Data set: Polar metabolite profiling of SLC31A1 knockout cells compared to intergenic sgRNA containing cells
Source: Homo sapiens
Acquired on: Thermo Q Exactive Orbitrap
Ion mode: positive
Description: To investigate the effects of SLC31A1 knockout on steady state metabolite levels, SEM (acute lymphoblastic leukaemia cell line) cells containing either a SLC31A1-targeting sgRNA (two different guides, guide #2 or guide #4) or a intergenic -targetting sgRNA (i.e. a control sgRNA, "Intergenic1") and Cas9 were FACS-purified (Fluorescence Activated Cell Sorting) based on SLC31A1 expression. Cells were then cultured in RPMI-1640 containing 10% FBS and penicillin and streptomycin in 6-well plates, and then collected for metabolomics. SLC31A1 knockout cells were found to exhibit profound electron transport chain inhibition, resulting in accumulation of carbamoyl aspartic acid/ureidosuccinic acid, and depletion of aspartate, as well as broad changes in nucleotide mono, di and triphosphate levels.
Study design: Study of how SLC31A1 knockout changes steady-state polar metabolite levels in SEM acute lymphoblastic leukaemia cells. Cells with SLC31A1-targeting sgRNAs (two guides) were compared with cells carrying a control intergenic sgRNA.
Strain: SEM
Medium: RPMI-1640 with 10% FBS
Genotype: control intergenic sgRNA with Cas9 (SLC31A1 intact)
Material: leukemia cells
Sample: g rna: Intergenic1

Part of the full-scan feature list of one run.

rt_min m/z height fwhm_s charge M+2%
8.63 158.045 1.1e6 33 - -
8.63 246.061 1.1e6 19 - -
8.63 208.045 9.8e5 10 - -
8.63 287.076 8.9e5 25 - -
8.63 254.066 8.9e5 30 - -
8.63 190.035 8.0e5 10 - -
8.63 331.113 7.7e5 34 - -
8.63 210.040 7.6e5 13 - -
8.63 110.024 7.1e5 28 - -
8.63 259.044 7.0e5 8 - -
8.63 147.029 6.2e5 9 - -
8.63 263.087 6.0e5 9 - -
8.63 329.097 5.8e5 29 - -
8.63 406.133 4.8e5 26 - -
8.63 210.097 4.7e5 54 - -
8.63 403.134 4.5e5 40 - -
8.63 239.055 4.4e5 48 - -
8.63 207.040 4.2e5 14 - -
8.63 355.113 3.9e5 10 - -
8.63 230.085 3.9e5 24 - -
8.63 205.070 3.8e5 7 - -
8.63 295.092 3.8e5 44 - -
8.63 225.048 3.8e5 10 - -
8.63 202.035 3.7e5 5 - -
8.63 209.056 3.7e5 39 - -
8.63 243.061 3.7e5 16 - -
8.63 317.086 3.7e5 16 - -
8.63 330.129 3.7e5 14 - -
8.63 286.112 3.4e5 11 - -
8.63 291.069 3.4e5 16 - -
8.63 325.103 3.1e5 65 - -
8.63 210.076 2.8e5 15 - -
8.63 375.139 2.8e5 17 - -
8.65 345.079 1.1e6 11 - -
8.65 340.123 1.1e6 15 - -
8.65 241.082 1.0e6 25 - -
8.65 306.081 9.7e5 14 - -
8.65 258.060 9.2e5 29 - -
8.65 194.045 8.4e5 11 - -
8.65 305.086 7.6e5 14 - -
